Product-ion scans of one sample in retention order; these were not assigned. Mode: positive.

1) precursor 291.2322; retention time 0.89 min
97.0890  17; 100.0766  19; 102.0895  5
138.0271  20; 140.1112  18; 142.1283  25
144.0991  17; 160.1325  100; 161.0117  8
161.1254  4; 161.1481  21; 179.0714  15
183.1168  14; 183.1411  7; 189.0403  22
203.0401  17; 228.9667  13; 230.9888  13
233.1596  22; 244.2092  27; 253.1437  20
273.2235  15; 289.2096  20

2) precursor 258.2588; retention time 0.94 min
118.0647  58; 119.0854  50; 148.0653  95
174.8026  8; 195.0966  71; 212.9993  71
220.2250  100; 223.0486  90; 225.1549  10
231.9786  69; 239.1596  76

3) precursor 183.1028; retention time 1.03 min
95.0465  98; 97.9693  75; 105.0014  92
125.9800  32; 141.9521  68; 144.9818  72
148.0314  100; 149.0550  94; 162.9923  30
166.9543  75; 169.0360  70; 181.0771  60

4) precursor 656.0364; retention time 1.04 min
188.0671  29; 229.2134  100; 310.8963  35
355.0761  40; 355.7886  18; 453.7318  16
499.2195  4; 530.9640  31; 544.0955  19
551.6652  35; 555.8613  23; 596.0126  22
596.9117  26; 654.3309  38

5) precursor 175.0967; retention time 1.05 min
106.9909  33; 113.0461  39; 114.0917  44
116.9709  45; 126.9514  35; 130.9992  29
131.0880  38; 137.0537  40; 141.1022  20
154.8815  26; 155.0723  48; 156.0179  58
158.1180  100; 158.9625  42; 159.0654  45
159.8771  8; 159.9728  30; 173.0808  41

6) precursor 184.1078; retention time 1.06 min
83.9748  4; 97.9703  29; 98.9607  19
121.9936  30; 125.0592  29; 127.9557  34
130.9992  27; 139.9909  26; 141.9565  100
144.8956  22; 145.9732  23; 159.9677  15
165.1490  8; 179.8404  30; 181.8476  21
182.0651  19; 184.1060  42

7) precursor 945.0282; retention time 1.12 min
205.0928  90; 239.0923  100; 345.2228  24
582.8329  12; 652.0584  78; 751.9166  100
789.9980  78; 799.8285  82; 812.1058  73
830.9752  80; 853.0638  63; 867.1591  88
886.9030  49; 887.9938  59; 896.4351  86
917.1583  59; 942.3229  57

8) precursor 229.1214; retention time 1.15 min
74.9038  81; 138.0925  61; 145.9228  62
151.0453  60; 165.1234  61; 167.2065  35
183.1109  100; 184.1171  47; 186.9581  52
188.9717  45; 189.9524  49; 193.1004  47
193.9005  52; 197.1229  79; 213.1069  16
229.1185  100

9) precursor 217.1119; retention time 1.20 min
100.9925  92; 124.9347  12; 137.9780  80
170.9147  57; 174.9423  100; 174.9870  76
175.9915  73; 201.0034  65

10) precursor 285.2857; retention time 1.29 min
139.1093  74; 143.1045  66; 144.9699  74
156.0751  91; 157.8054  45; 158.0855  60
169.0827  78; 170.9796  69; 175.9492  55
175.9809  79; 193.1889  64; 193.9947  48
197.0977  67; 225.0087  62; 225.0684  55
225.1132  90; 225.2297  79; 238.0193  67
243.2276  100; 245.0151  47; 245.2363  48
247.2350  57; 262.2385  57; 265.2455  71
269.1251  72; 283.0389  55; 283.1435  50
283.1862  57

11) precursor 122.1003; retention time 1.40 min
90.6689  42; 105.0710  41; 120.0628  38
122.0986  100

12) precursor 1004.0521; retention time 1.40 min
78.9231  26; 115.8759  4; 587.2905  26
703.6830  19; 759.0935  21; 760.8211  32
792.3715  7; 821.9070  32; 838.7208  24
840.3296  24; 867.9271  21; 893.8331  9
897.0072  15; 943.7531  12; 944.0064  100
944.9927  29; 945.0619  27; 945.2209  7

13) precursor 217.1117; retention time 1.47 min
141.0881  75; 151.0639  79; 156.0305  80
158.9576  56; 173.0836  92; 174.9881  100
176.9300  51; 178.9556  28; 183.1329  62
184.1091  82; 191.9380  69; 193.9781  46
194.9439  56; 196.9218  43; 201.0006  69
201.1191  72; 201.1417  56; 211.0059  92
215.0521  54

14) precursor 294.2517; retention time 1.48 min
102.0934  18; 124.0443  11; 131.0028  22
142.1194  32; 143.1212  19; 160.1317  100
161.1354  21; 180.0675  15; 217.1145  12
219.1780  20; 219.1986  11; 233.0106  20
235.0931  18; 239.0613  6; 248.9811  9
255.2313  13; 257.0692  19; 274.0810  11
276.9516  18; 277.2067  20; 279.2449  24
285.8349  15; 292.0808  47; 292.3622  20

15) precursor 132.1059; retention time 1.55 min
103.0227  66; 114.9374  35; 114.9672  42
116.0710  39; 116.1053  100; 130.1625  55

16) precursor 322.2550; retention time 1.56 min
115.9574  92; 135.0761  75; 155.9511  100
157.9707  92; 181.0784  96; 201.1786  89
226.8931  43; 246.9726  66; 261.0864  66
265.0762  66; 265.2447  45; 277.0613  21
281.9823  96; 302.1896  68; 303.0135  70

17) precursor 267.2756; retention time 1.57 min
93.0684  100; 97.9715  100; 98.1015  76
114.9672  82; 144.9917  75; 172.0850  100
177.0096  76; 178.0012  82; 194.9913  47
205.0643  94; 232.0669  75; 233.2356  53
264.9691  10

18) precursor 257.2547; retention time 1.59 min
131.0062  66; 167.1445  58; 174.9977  57
193.0481  43; 194.9913  56; 196.0961  66
209.1167  30; 213.9214  47; 215.9989  62
219.1015  49; 219.2076  49; 221.0442  65
223.0400  43; 227.8989  19; 232.2822  56
236.8695  72; 237.2242  54; 238.0226  39
238.2191  37; 239.1484  100; 240.1520  46
241.1492  22; 241.1770  59; 251.8029  25
255.1233  40; 255.2411  48

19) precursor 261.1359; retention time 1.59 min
128.9845  71; 132.1064  96; 150.9711  35
160.9183  59; 166.9983  98; 168.1060  94
199.9806  100; 220.1308  100; 225.0179  16
259.0067  33

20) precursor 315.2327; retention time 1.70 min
90.9551  76; 102.1357  31; 105.0321  71
149.0698  53; 191.0348  54; 195.1469  71
209.9665  100; 221.0382  68; 227.0015  19
229.0119  83; 234.9803  63; 239.1692  71
253.0930  37; 254.9518  71; 255.1075  68
261.1441  68; 270.1417  61; 276.1972  59
279.1353  73; 281.2440  44; 281.2674  27
300.0758  58; 313.0269  56; 313.0586  54
313.1219  81

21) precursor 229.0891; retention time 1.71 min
115.0375  47; 115.1101  13; 130.8967  46
133.0917  55; 151.0395  100; 154.9806  37
157.9905  38; 158.9651  34; 159.1357  40
188.0045  22; 190.9631  68; 192.0344  31
222.0482  37; 227.0133  38; 229.0855  47

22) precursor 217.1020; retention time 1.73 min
112.9636  13; 113.0927  21; 128.9843  23
132.0812  14; 144.0638  24; 144.0844  62
147.9516  7; 153.0862  18; 155.0996  15
174.9905  21; 181.0917  15; 183.1038  20
192.9954  5; 199.1286  16; 202.1194  16
209.9462  14; 215.1279  18; 217.1010  100

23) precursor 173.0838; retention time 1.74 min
113.0694  39; 113.9366  40; 146.1200  37
173.0816  100

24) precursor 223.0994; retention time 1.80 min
108.9348  76; 130.9971  89; 131.9829  75
142.9713  69; 144.9892  75; 151.9680  71
162.1121  93; 164.0283  100; 172.8690  75
177.0069  85; 179.2273  11; 180.9740  60
181.0544  65; 221.0922  80

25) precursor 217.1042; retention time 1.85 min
92.9186  13; 109.1031  21; 109.8799  18
110.9715  22; 115.0568  24; 125.0949  30
126.0338  22; 128.9844  20; 144.0781  36
150.0774  16; 174.0275  16; 174.0564  20
174.9857  13; 181.1159  10; 182.9337  19
183.1009  47; 193.0065  18; 199.0585  21
199.1399  18; 199.9468  17; 208.9498  5
217.1012  100

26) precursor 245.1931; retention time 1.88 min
147.0765  79; 177.0278  79; 186.8926  77
189.0536  33; 200.8791  81; 211.1097  30
221.0113  72; 230.0819  100; 233.7917  14

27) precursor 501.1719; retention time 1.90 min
175.0316  72; 181.0835  100; 203.0540  40
206.8518  62; 221.0882  71; 274.9413  29
285.1116  62; 323.2134  67; 349.0859  31
370.8935  26; 380.0715  66; 393.6538  67
394.0330  59; 396.9499  50; 406.9967  57
415.6868  38; 445.1124  78; 463.1573  71

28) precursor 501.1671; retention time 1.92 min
120.0535  73; 155.0623  87; 214.9965  60
221.0527  68; 227.0252  75; 265.1080  90
269.1348  60; 275.1691  50; 276.9845  83
285.0983  78; 291.0839  82; 292.1306  43
294.9402  75; 299.1488  75; 311.1631  73
330.3149  53; 364.9880  60; 366.0648  73
368.9606  53; 369.2626  60; 380.9606  55
381.2365  38; 383.2520  100; 439.0201  38
458.1642  67; 490.6656  65; 494.7784  37
499.2596  43

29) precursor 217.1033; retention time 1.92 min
103.0548  39; 124.0686  24; 142.8593  35
144.0759  61; 145.8194  10; 159.0026  36
164.9802  29; 165.0160  39; 181.0515  26
183.1054  33; 184.1090  28; 201.0907  13
215.1249  36; 217.1025  100

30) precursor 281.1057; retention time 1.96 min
111.1519  29; 127.0411  36; 127.0838  25
130.9947  39; 133.0809  75; 139.1516  22
141.0408  50; 149.0235  52; 167.0702  51
177.0014  36; 194.2249  5; 197.1257  23
218.9217  33; 221.0322  40; 221.0798  34
223.0922  100; 232.7675  28; 237.0991  46
239.0705  31; 243.2241  38; 263.0869  35
265.2346  32; 265.2573  35; 266.2468  49
279.1518  33

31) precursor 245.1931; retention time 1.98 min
89.8990  61; 139.1094  61; 156.0628  71
183.1005  73; 187.0969  90; 199.1848  88
213.1127  94; 217.1262  55; 227.2173  92
229.0991  82; 243.0596  98; 243.1186  69
243.2267  100

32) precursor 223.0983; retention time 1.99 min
105.9908  73; 112.9763  73; 133.0779  60
150.9587  52; 172.0117  100; 179.0700  60
182.9578  70; 194.9438  85; 205.0783  72
207.0953  60; 221.0781  67

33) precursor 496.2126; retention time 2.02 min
105.0708  23; 115.0375  20; 137.0584  20
153.0550  42; 154.0554  22; 154.8765  23
167.0727  17; 182.0571  20; 184.9471  20
185.0792  100; 185.1149  20; 186.0855  39
197.0697  20; 207.0638  16; 221.0764  23
223.0932  20; 227.0917  45; 277.0376  15
281.0988  20; 283.1024  20; 297.1214  17
297.1729  21; 299.1063  26; 318.1346  18
328.0077  21; 337.0878  20; 366.1335  27
437.1208  16

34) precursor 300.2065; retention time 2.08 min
116.0344  31; 122.0354  35; 137.0603  100
149.0600  31; 153.0690  22; 157.0065  25
160.0106  39; 175.1187  22; 182.9121  29
187.0071  28; 190.1335  38; 193.1530  27
198.0657  14; 223.0825  26; 223.2033  22
232.0758  31; 232.1637  5; 239.1598  27
252.0270  27; 252.9472  29; 255.0914  17
257.2486  32; 258.2511  41; 261.1150  14
273.1142  29; 283.1750  86

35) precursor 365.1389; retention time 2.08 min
106.0461  28; 130.9993  27; 157.9630  24
167.0659  100; 168.1188  13; 176.1209  17
191.8304  18; 193.0440  26; 219.1515  22
223.0547  24; 223.0933  27; 232.0849  16
236.8999  26; 246.0661  22; 250.0814  13
264.0012  16; 270.0434  13; 290.7073  22
301.0659  16; 303.0062  30; 303.1552  45
306.2261  19; 324.2307  22; 333.1388  26
339.0163  26; 341.1082  29; 362.6765  26
365.1431  29

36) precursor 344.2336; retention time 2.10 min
125.0612  13; 132.1452  11; 139.0343  10
147.0404  10; 153.0528  12; 154.0588  29
155.0723  15; 156.0652  21; 165.0621  15
170.0571  13; 173.0548  11; 183.0709  11
185.0788  100; 191.0621  12; 205.0983  14
257.0851  12; 268.1140  10; 282.2694  10
286.0604  11; 291.0773  19; 305.0154  11
312.1541  12; 325.2492  11; 327.0632  12
327.1074  11; 327.2040  13; 327.2910  11
337.6728  21

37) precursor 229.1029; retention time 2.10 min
106.0830  54; 113.9604  41; 116.9236  42
132.9793  51; 140.0546  51; 145.9324  42
151.0493  61; 157.9855  69; 158.0856  33
159.0002  49; 167.0676  40; 185.0392  48
186.1182  19; 186.9608  33; 189.1168  17
195.1051  51; 209.0820  8; 213.1098  33
215.0170  12; 227.1308  47; 227.1431  100

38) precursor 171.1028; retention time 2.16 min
99.0102  25; 99.0855  35; 106.0338  41
110.9736  57; 111.0071  34; 112.0306  19
126.0337  30; 141.0526  100; 153.0813  45
153.1034  37

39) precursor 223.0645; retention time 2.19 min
105.0810  65; 128.9482  71; 171.0370  84
177.0121  94; 182.9767  94; 184.0011  92
207.0668  29; 208.0589  65; 211.0550  37
212.0334  71; 213.0228  96; 221.0724  94
221.1003  100; 221.1654  82

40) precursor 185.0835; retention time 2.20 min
101.9005  38; 102.0251  37; 109.1010  36
111.0434  50; 122.9098  42; 125.0624  100
127.0389  40; 129.0160  37; 140.0452  44
141.0893  74; 141.9570  80; 142.0874  44
143.9987  56; 145.1042  50; 145.9276  36
151.0732  43; 153.0562  51; 155.0278  43
155.0674  39; 155.1046  46; 156.1075  40
165.0877  38; 167.0695  38; 167.1088  41
167.1423  44; 169.0847  47; 174.9897  38
183.0982  82

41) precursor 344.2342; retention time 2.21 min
95.0098  12; 107.1331  20; 110.0364  14
111.0449  14; 123.0466  12; 125.0599  33
131.0631  15; 133.0872  15; 139.0332  15
153.0517  29; 154.0610  14; 155.0327  15
163.0814  14; 170.0546  12; 178.1206  17
181.0489  20; 185.0808  100; 185.8875  13
186.0857  13; 196.0403  14; 249.1884  15
251.0833  19; 283.0892  17; 311.1142  17
327.2008  66; 327.9971  18; 328.0914  15
328.2054  16

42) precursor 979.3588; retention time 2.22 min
133.0459  15; 168.0647  14; 268.0750  17
384.1801  20; 401.0648  13; 419.9913  13
450.0601  15; 501.1577  100; 502.1616  53
503.1828  15; 621.0893  15; 625.2227  12
647.0668  13; 657.1803  22; 660.0660  14
661.2170  16; 734.7971  18; 764.2064  20
814.5968  15; 817.3141  14; 817.6613  14
842.1818  12; 847.2372  18; 853.0864  20
884.7876  26; 939.2884  13; 966.5091  13
975.1780  13

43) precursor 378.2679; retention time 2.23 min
99.0756  23; 115.1037  21; 137.0957  18
199.1287  86; 200.1325  21; 232.0728  21
232.0940  29; 241.1521  16; 248.0430  28
250.0814  21; 251.0864  16; 260.0998  23
277.0709  29; 305.0814  25; 307.0381  21
317.0961  33; 318.2242  100; 319.1691  21
319.2260  38; 320.2260  23; 323.0277  17
331.1041  17; 337.1501  17; 339.1922  22
341.0898  18; 343.0848  21; 343.1438  18
371.6953  24

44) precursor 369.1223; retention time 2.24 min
93.0452  59; 137.0584  100; 167.0649  42
201.1783  23; 220.7867  51; 223.0190  32
262.0678  42; 277.0874  49; 277.1106  39
279.0919  79; 281.0236  51; 284.9876  56
311.2651  63; 324.1769  45; 340.2193  52
346.8033  41; 354.1691  7; 367.1317  44
367.2350  35

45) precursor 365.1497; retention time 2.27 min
137.0585  48; 147.0454  100; 151.0958  35
165.2106  41; 167.0677  40; 175.0345  34
177.1128  54; 182.0842  43; 185.0794  41
188.0947  48; 189.0457  35; 195.0135  46
224.0785  37; 305.1407  35; 309.0817  62
313.1044  35; 318.0858  36; 319.0556  39
320.1051  54; 329.1300  39; 329.1914  40
333.1349  47; 333.1862  40; 343.1109  46
345.1363  52; 346.1293  61; 348.3061  41
363.2569  39

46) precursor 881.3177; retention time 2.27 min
75.9079  61; 216.7454  51; 272.0849  53
367.0827  32; 398.1529  31; 398.9714  57
439.0541  37; 441.1625  51; 493.1646  27
494.2038  30; 499.1625  34; 501.1580  100
502.1638  57; 505.1831  45; 525.5811  47
529.2053  34; 532.1899  27; 554.0479  38
630.2492  40; 724.4387  43; 739.1143  48
744.1438  29; 792.2145  32; 796.0618  28
808.0499  40; 819.1249  30; 830.0975  39
879.3917  41

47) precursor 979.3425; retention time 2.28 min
155.0278  16; 169.0565  15; 225.0387  14
228.0551  15; 294.1003  15; 323.0457  19
325.0734  19; 334.2695  17; 334.7317  15
362.1424  17; 363.0594  15; 369.1253  16
408.1906  20; 424.1290  16; 457.9218  17
471.5387  14; 501.1625  100; 502.1570  36
503.1576  29; 511.0686  16; 522.2053  17
610.1274  17; 844.1235  15; 844.4647  20
886.0372  16; 926.7900  17; 930.1799  19
960.6773  18

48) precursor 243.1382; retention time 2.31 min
102.8852  42; 125.0948  35; 128.9481  13
132.0308  43; 132.0971  38; 162.1144  43
167.1087  30; 170.9770  12; 172.9683  14
179.1072  22; 197.1242  30; 198.1288  30
201.1128  26; 209.1538  12; 211.1327  30
217.0762  42; 223.1232  26; 223.1467  37
233.1228  20; 241.0654  29; 241.0993  37
241.1348  33; 243.1359  100

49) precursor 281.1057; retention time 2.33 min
94.9748  49; 97.0281  74; 107.0465  49
126.9693  45; 127.0321  48; 133.0894  56
134.0647  43; 138.9685  52; 141.1022  51
145.1041  43; 157.9780  57; 177.0120  42
178.1125  50; 185.1935  67; 198.0813  60
207.1205  65; 214.0434  44; 222.0748  43
223.0962  46; 223.1913  51; 233.0530  51
237.1220  50; 255.0182  43; 261.0249  40
263.1610  45; 278.9987  45; 279.0985  100
279.1251  56

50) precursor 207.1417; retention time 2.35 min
105.0688  50; 123.1106  72; 131.0016  57
137.0911  23; 139.0742  100; 151.0395  75
157.0638  85; 161.0015  77; 161.1278  58
163.8065  35; 186.9581  75; 189.1195  43

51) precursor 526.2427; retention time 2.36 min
174.0957  72; 183.0494  58; 195.0329  85
195.1058  98; 196.0988  60; 232.0910  74
237.0838  81; 283.1461  77; 299.1593  77
309.0150  55; 311.1317  79; 347.1703  100
363.1163  66; 385.1442  49; 397.8985  62
418.2312  91; 428.5134  77; 450.9429  64
465.1429  64; 465.1816  64; 469.0915  77
477.1300  55; 484.8554  81; 486.0481  75
523.1835  68; 523.7664  98; 524.1855  62
524.6732  74

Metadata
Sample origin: Homo sapiens
MS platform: maXis
Sample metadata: material: skin swab; method: electrospray ionization (positive), C18 reverse phase, maXis Impact; extract: ethanol-water (1:1); clinical group: healthy
Title: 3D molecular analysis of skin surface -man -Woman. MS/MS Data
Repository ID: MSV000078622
